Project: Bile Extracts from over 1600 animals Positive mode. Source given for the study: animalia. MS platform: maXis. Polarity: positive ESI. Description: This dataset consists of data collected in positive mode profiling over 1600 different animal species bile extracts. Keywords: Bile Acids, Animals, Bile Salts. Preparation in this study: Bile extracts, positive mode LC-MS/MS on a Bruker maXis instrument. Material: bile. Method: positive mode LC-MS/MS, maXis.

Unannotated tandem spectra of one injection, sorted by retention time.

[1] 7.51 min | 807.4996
807.4993 100
803.9623 7
804.4725 4
803.4706 4
133.0858 3
184.0718 2
804.9871 2
177.1132 2
805.5225 2
175.0975 1
131.0713 1
803.8583 1
781.4743 1
289.2075 1
331.2246 1
657.3640 1
804.3873 1
245.1901 1
805.9741 1
569.3038 1
247.2105 1
481.2648 1
291.2267 1
751.5309 1
613.3401 1
525.2730 1
801.4997 1
221.1129 1
437.2318 1
757.4620 1
261.2185 1
804.8508 1

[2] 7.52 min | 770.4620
770.4598 100
184.0740 5
177.1118 4
133.0853 3
737.4284 3
289.2161 3
766.9253 3
135.0773 2
767.9609 2
737.9231 2
525.2891 2
175.0990 2
741.9605 2
768.4435 2
767.4409 2
613.3288 2
103.0382 1
767.9194 1
261.2196 1
713.4330 1
290.2185 1
768.4952 1
179.1112 1
133.0636 1
247.2072 1
131.0709 1
265.1404 1
481.2675 1
757.4542 1
173.0818 1
291.2367 1
569.3142 1
597.4157 1
583.2940 1
245.1928 1
373.2375 1

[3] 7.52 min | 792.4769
184.0738 100
792.4767 75
759.3894 12
185.0767 10
763.9638 9
763.4579 8
759.9394 7
605.5486 7
221.1231 7
759.4423 7
760.4565 6
297.0850 5
184.0278 5
191.0923 5
774.5657 5
525.2964 4
657.3739 4
175.0988 4
760.9355 4
103.0375 4
788.5776 4
789.5942 4
289.2048 3
789.4428 3
789.9880 3
265.1491 3
789.4114 3
235.1154 3
790.5946 3
131.0645 3
261.2232 3

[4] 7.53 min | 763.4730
763.4723 100
759.9440 5
760.4461 4
759.4466 3
760.9546 2
133.0872 2
761.4512 1
184.0751 1
177.1116 1
761.4998 1
525.2812 1
289.2142 1
569.3176 1
175.0925 1
613.3479 1
437.2375 1
135.0802 1

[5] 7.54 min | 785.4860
785.4865 100
184.0735 21
781.9531 6
782.4514 4
782.9683 3
133.0863 3
719.4544 3
781.4542 2
177.1111 2
719.9456 2
175.0942 2
289.2129 2
221.1419 2
783.4922 2
657.3791 2
481.2535 2
715.4393 1
525.2800 1
613.3311 1
782.9044 1
437.2438 1
245.1981 1
782.3655 1
135.0839 1
569.3177 1
760.4431 1
259.2067 1
301.2190 1
270.9882 1
221.0967 1
185.0759 1
303.2406 1
221.1183 1
247.2019 1
715.8690 1
744.4792 1

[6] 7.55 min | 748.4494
748.4500 100
184.0714 5
719.4501 5
715.4182 4
133.0828 3
715.9215 3
175.0951 3
719.4067 2
289.2161 2
719.9409 2
177.0960 2
569.3063 2
103.0419 2
437.2298 2
245.1870 2
716.4087 2
746.4365 2
539.2816 2
161.1031 1
261.2201 1
113.0625 1
627.3015 1
495.2406 1
207.1153 1
626.3922 1
393.1994 1
221.1267 1
745.9662 1
715.3384 1
716.8990 1
745.4222 1
613.3347 1
147.0645 1
657.3784 1
625.3809 1
211.1285 1

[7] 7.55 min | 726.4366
726.4359 100
133.0890 2
177.1128 2
175.1000 2
289.2138 1
103.0404 1
261.2212 1
569.3117 1
724.4471 1
723.3962 1
245.1905 1
525.2964 1
177.0879 1
481.2506 1
693.8895 1
713.4380 1
291.2144 1
135.0778 1
539.2725 1
131.0727 1
693.3942 1
722.4051 1
247.2063 1
495.2409 1
715.4606 1
697.4164 1
437.2373 1
219.1154 1
279.1358 1
393.2085 1
569.2704 1
723.9689 1
203.1102 1

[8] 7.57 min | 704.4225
704.4217 100
103.0407 2
133.0842 2
184.0758 2
481.2625 1
175.0956 1
245.1927 1
179.1027 1
701.3789 1
135.0861 1
539.2578 1
437.2219 1
289.2200 1
131.0687 1
569.3176 1
700.8997 1
261.1875 1
644.0228 1
365.2862 1
177.0979 1
639.3813 1
259.1928 1
525.2899 1
643.9347 1
643.9807 1
451.2093 1
675.4200 1
221.1184 1
254.1270 1
671.8851 1
247.2057 1
148.0870 1
669.4547 1
702.4353 1
669.4155 1
700.3928 1

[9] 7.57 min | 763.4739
763.4708 100
184.0743 15
133.0864 5
697.4277 5
697.9402 5
693.8934 4
760.3742 4
177.1139 4
569.3083 3
289.2186 3
717.4917 3
759.9434 3
698.4210 3
760.4590 3
481.2617 3
175.1024 3
261.2149 3
245.1878 2
697.3704 2
757.4694 2
760.9673 2
221.1376 2
221.1234 2
219.1265 2
161.1261 2
737.3781 2
613.3271 2
733.5305 2
732.4948 2
144.0711 2
185.0727 2
701.3710 2
693.3915 1
163.1127 1
222.1133 1
569.2641 1

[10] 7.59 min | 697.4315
697.4318 100
694.4058 3
693.9039 3
694.9092 1
133.0860 1
693.3997 1
289.2158 1
175.0985 1
695.4098 1

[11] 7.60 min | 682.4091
682.4081 100
377.2428 2
103.0390 1
133.0879 1
175.1003 1
289.2188 1
649.3855 1
327.2227 1
525.2766 1
653.3854 1
653.4222 1
583.3050 1
481.2682 1
219.1245 1
539.2614 1
245.1915 1
680.4270 1
653.9115 1
131.0721 1
261.2227 1
177.1066 1
625.3887 1
291.2167 1
378.2111 1
649.8629 1
679.9051 1
437.2160 1
175.0755 1
179.1020 1
378.2543 1

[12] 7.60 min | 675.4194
675.4174 100
671.8872 3
672.3900 3
672.8948 1
133.0842 1
671.3732 1

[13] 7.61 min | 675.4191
675.4181 100
671.8881 3
672.3908 3
133.0866 1
672.8879 1
525.2838 1
671.3887 1
569.3147 1

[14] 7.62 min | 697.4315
697.4340 100
694.4055 3
693.9038 3
327.2202 2
694.9093 2
175.0969 1
177.1127 1
525.2871 1
179.1107 1
245.1861 1
289.2147 1
481.2619 1
247.2102 1
693.3842 1
177.0893 1
133.0833 1
613.3434 1
333.2371 1
481.2348 1
627.3570 1
221.1170 1
669.4133 1
627.8560 1
219.1749 1
671.4061 1
569.3246 1
581.3585 1
695.4856 1
135.0842 1
131.0677 1
625.3660 1
188.1046 1
265.1533 1
671.3608 1

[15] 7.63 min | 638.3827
638.3815 100
103.0388 2
451.2151 1
133.0854 1
581.3622 1
131.0683 1
177.0932 1
609.3813 1
493.3141 1
539.2377 1
179.1024 1
175.0948 1
495.2336 1
291.2363 1
221.1219 1
245.1881 1
135.0825 1
605.3339 1
219.1018 1

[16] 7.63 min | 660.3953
660.3929 100
377.2409 25
184.0734 5
627.8718 5
355.1891 5
378.2446 4
133.0833 3
135.0855 3
245.1839 3
627.3632 3
631.3960 3
377.1701 2
339.1937 2
451.2081 2
261.2183 2
221.1172 2
628.3584 2
175.0985 2
631.8959 2
357.1989 2
177.1026 2
277.2293 2
569.2938 2
625.3697 2
265.1361 1
437.2225 1
134.0906 1
657.3710 1
261.1791 1
632.3921 1
103.0396 1
631.8478 1
625.4184 1
481.2279 1
378.1584 1
495.2233 1

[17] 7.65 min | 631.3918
631.3920 100
327.2252 3
627.8646 3
628.3656 2
628.8634 1

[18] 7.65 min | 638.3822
638.3825 100
261.1971 6
609.3954 6
327.2299 5
605.3528 5
133.0941 4
349.1530 4
103.0295 4
221.1205 4
569.3289 4
179.1042 3
289.2107 3
525.2869 3
605.8428 3
328.2401 3
299.0988 3
301.1219 3
195.0930 3
217.1010 2
245.1878 2
216.9137 2
226.9541 2
349.1836 2
287.1451 2
131.0687 2
138.9116 2
479.0948 2
606.3674 2
133.0648 2
291.2267 2
581.3797 2
268.1320 2
481.2133 2
583.2540 2

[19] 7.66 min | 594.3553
594.3544 100
103.0449 3
133.0871 2
245.1834 2
407.1988 2
177.0915 2
135.0836 2
188.0594 1
133.0650 1
179.1074 1
247.2048 1
290.2265 1
537.3442 1
175.0982 1
271.1568 1
451.2299 1
147.0748 1
289.2115 1
151.0649 1
407.1708 1
257.0866 1
121.0679 1
537.2967 1
245.1039 1
261.1912 1
131.0671 1
261.1697 1
141.0161 1
525.2871 1
107.0504 1
111.0473 1
161.0979 1
214.1144 1
481.2468 1
363.1611 1
537.7791 1

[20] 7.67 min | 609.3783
609.3784 100
327.2259 5
606.3577 1
605.8552 1
328.2224 1
200.9539 1
393.2057 1
133.0886 1
606.8593 1
135.0810 1
177.0852 1
261.2219 1

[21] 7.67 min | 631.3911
631.3913 100
327.2245 6
627.8615 2
628.3567 2
328.2000 1
328.2365 1
135.0802 1
179.1075 1
289.2088 1
221.1190 1
481.2663 1
628.8765 1
261.2219 1
569.2931 1
133.0847 1
177.1121 1
437.2231 1
133.0615 1
290.2329 1
327.1553 1
582.3286 1
287.1421 1
629.4052 1

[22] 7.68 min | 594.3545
594.3567 100
327.2258 6
175.1000 5
247.2035 5
133.0862 5
180.1174 5
261.2180 4
221.1163 4
539.2705 4
199.0942 3
245.1795 3
301.1333 3
161.0939 3
164.0644 3
261.1804 3
569.3159 3
245.1066 3
387.0303 3
393.2107 3
538.2502 3
403.2090 2
407.1971 2
505.1570 2
177.1091 2
279.1485 2
405.1590 2

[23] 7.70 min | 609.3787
609.3786 100
327.2200 7
200.9551 5
437.2253 2
158.9592 2
291.2345 2
131.0725 2
260.1628 2
261.2200 2
243.1249 1
135.0801 1
296.2977 1
328.2281 1
219.1314 1
177.1106 1
199.0836 1
605.8201 1
327.1772 1
271.1376 1
339.2262 1
481.2577 1
245.1637 1
605.8555 1
111.0359 1
301.1387 1
336.9284 1
571.2761 1
176.9885 1
226.9453 1
261.1294 1
481.1093 1
606.3389 1

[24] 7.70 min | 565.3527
565.3522 100
226.9496 3
562.1337 2
149.0988 2
563.1285 1
188.0712 1
261.1757 1
537.3413 1
171.0630 1
149.0575 1
245.1699 1
153.1288 1
219.1809 1
175.1008 1
289.2143 1
441.7521 1
563.8522 1
243.1094 1
241.1496 1
538.3340 1
221.0824 1
437.2296 1
265.2559 1
451.2363 1
525.2174 1
177.1022 1

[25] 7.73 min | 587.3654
587.3702 100
135.0831 5
200.9509 5
437.1936 5
479.2536 4
525.2757 4
199.0884 4
481.2581 3
331.1614 3
260.1569 3
538.3358 3
184.1122 3
438.2222 3
287.1882 3
117.0937 3
135.0020 3
525.1944 3
558.0010 3
341.2986 3
171.0622 3
261.2321 3

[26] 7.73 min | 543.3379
543.3388 100
487.2719 6
200.9518 5
171.0601 5
216.9231 5
161.0903 4
270.9690 4
110.0606 4
127.0345 4
537.3467 3
149.0938 3
219.1770 3
282.1748 3
382.3736 3
114.1350 3
499.2468 3
305.1606 3
279.1422 3
204.1191 3
109.0678 3
327.1601 3
259.1132 3
420.2268 3
426.2437 3
257.0947 3
104.0968 3
485.2504 3
525.2675 3
177.0798 2
198.9688 2
394.2261 2
135.0057 2
160.0997 2

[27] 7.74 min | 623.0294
540.0071 100
623.0339 74
477.9907 42
558.0195 38
393.9704 28
455.9841 18
415.9685 17
476.0006 15
413.9755 14
541.0039 13
331.9504 12
351.9590 10
353.9495 8
291.9459 8
478.9861 8
289.9459 7
329.9592 7
559.0079 7
457.9852 7
290.9247 6
455.9376 6
333.9396 6
247.9338 5
269.9417 5
331.9138 5
395.9636 4
411.9800 4
416.9693 4
539.8522 4
373.9668 4
496.0024 4
287.9483 4
245.9370 4
352.9400 4
371.9638 4
292.9201 4

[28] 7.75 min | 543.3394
543.3452 100
200.9541 35
537.3241 8
487.2665 8
215.0905 7
200.9266 7
336.9211 6
261.2098 6
184.0704 6
270.9758 6
147.0802 5
486.2403 5
149.0939 5
245.1922 5
232.0753 5
303.1209 5
136.0403 5
219.1221 5
495.2458 4

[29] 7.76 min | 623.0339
540.0071 100
623.0325 94
477.9914 43
558.0170 26
393.9669 22
455.9848 22
475.9946 21
413.9761 17
331.9545 15
415.9609 12
351.9604 11
477.9290 10
540.9635 9
541.0222 8
289.9452 8
416.9555 8
291.9417 7
287.9478 7
290.9275 7
395.9679 6
274.9467 6
478.9750 6
125.9893 6
245.9387 5
354.9317 5
226.9772 5
496.0028 5
351.9105 5
457.9824 4
329.9553 4
520.0005 4
558.9963 4
269.9411 4
394.9658 4
336.9494 4
391.9740 4

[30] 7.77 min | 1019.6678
1019.6721 100
226.9505 13
184.0756 9
398.3256 6
336.9244 6
181.0998 6
176.0041 6

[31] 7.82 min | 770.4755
184.0714 100
770.4871 12
185.0780 10
226.9432 9
629.5073 7
768.5159 7
200.9504 7
755.5444 6
754.5405 6
146.9850 6
294.9343 5
768.0588 5
178.0954 5
304.2698 5

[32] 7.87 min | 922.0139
922.0099 100
200.9523 13
226.9532 9
158.9664 7
216.9174 7
301.1362 6
184.0685 6
446.8943 6
380.9463 5
195.1515 5
572.8299 5

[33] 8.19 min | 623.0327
540.0022 100
623.0322 83
558.0161 32
477.9890 29
393.9661 24
475.9954 22
415.9657 22
455.9845 19
413.9785 16
351.9586 12
540.9984 10
353.9586 9
245.9354 9
269.9349 8
333.9456 8
478.9829 7
331.9470 7
449.3272 6
125.9905 6
289.9449 6
158.9622 6
221.0048 6
354.9440 6
265.9526 5
457.9781 5
416.9619 5
216.9236 5
373.9692 5
104.9911 5
351.9267 5
246.9232 5
287.9444 4
602.0294 4
559.0244 4
539.8737 4
558.9970 4

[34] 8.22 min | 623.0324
623.0392 100
540.0073 91
558.0189 43
477.9945 42
415.9720 23
539.9238 22
413.9738 21
455.9854 19
393.9715 18
475.9813 17
393.9330 12
351.9667 11
296.2889 10
371.9617 10
289.9422 10
287.9418 10
457.9839 9
478.9924 9
226.9524 8
373.9688 8
158.9634 8
221.0034 8
216.9216 8
290.9256 7
331.9456 7
291.9419 7
267.9444 7
541.0012 7
413.9315 6
309.9368 6
269.9179 5
186.9568 5
456.9883 5
349.9643 5
601.9848 5
301.1343 5

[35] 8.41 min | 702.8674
184.0720 100
226.9508 21
185.0722 11
158.9654 8
200.9487 8
702.8752 6
430.9091 6
124.9980 5
362.9307 5
362.8493 5
234.9114 4
360.3252 3
132.9910 3
430.8200 3

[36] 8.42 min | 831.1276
184.0736 100
226.9521 23
216.9257 15
362.9146 13
352.8940 12
420.8756 10
354.9015 9
488.7807 9
177.1144 8
488.8730 8
556.7783 7
491.3291 6
200.9502 6
227.9510 6
749.1935 6
645.4999 5
558.8329 5
191.0800 5
213.1140 5
244.9792 5
512.6136 5

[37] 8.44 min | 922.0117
922.0119 100
226.9481 27
158.9656 13
200.9434 12
310.9254 11
216.9245 10
514.8903 9
437.2017 8
514.7731 8
378.9293 6
120.9622 6
576.5125 6
601.4466 6
301.2143 5
798.4747 5
456.8484 5
336.8876 5
378.9012 5
769.4589 5
576.3510 5

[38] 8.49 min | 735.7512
226.9494 100
184.0718 71
200.9525 57
394.8773 45
336.9237 31
396.8813 31
158.9642 26
190.9189 23
270.9806 23
184.8947 20
234.9110 20
216.9032 20
459.2496 20
134.9975 18
597.4955 17
126.9879 17
404.7719 17
430.8083 16
477.3522 16
595.4668 16
597.3962 16
326.8492 15

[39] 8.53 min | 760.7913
184.0732 100
226.9460 24
158.9653 19
200.9523 14
185.0663 13
621.4986 13
352.8932 12
420.8880 11
336.9314 9
362.9211 8
421.2287 8
216.9265 8
352.8522 8
261.2139 7
556.8530 7
758.4807 7
420.8480 6
417.9768 6
294.9410 6
218.9141 6
525.2838 6
488.8553 6
165.1596 6
354.8903 5

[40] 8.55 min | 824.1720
184.0728 100
226.9513 20
764.5944 19
765.4709 18
765.5110 14
485.3622 13
822.5436 13
640.4833 11
641.5153 11
763.4691 10
641.6013 9
200.9464 9
820.5599 9
766.5272 9
360.3027 8
488.8830 8
822.4759 8
743.4399 8
493.2354 7
806.5480 7
306.2703 7
762.4824 7
384.8478 7
754.6014 7
765.5905 7
764.4481 6
820.5163 6
486.3702 6
652.4207 6
360.2601 6
548.8564 6
766.4523 6
125.0053 6
394.8202 6
185.0804 6
352.9017 6
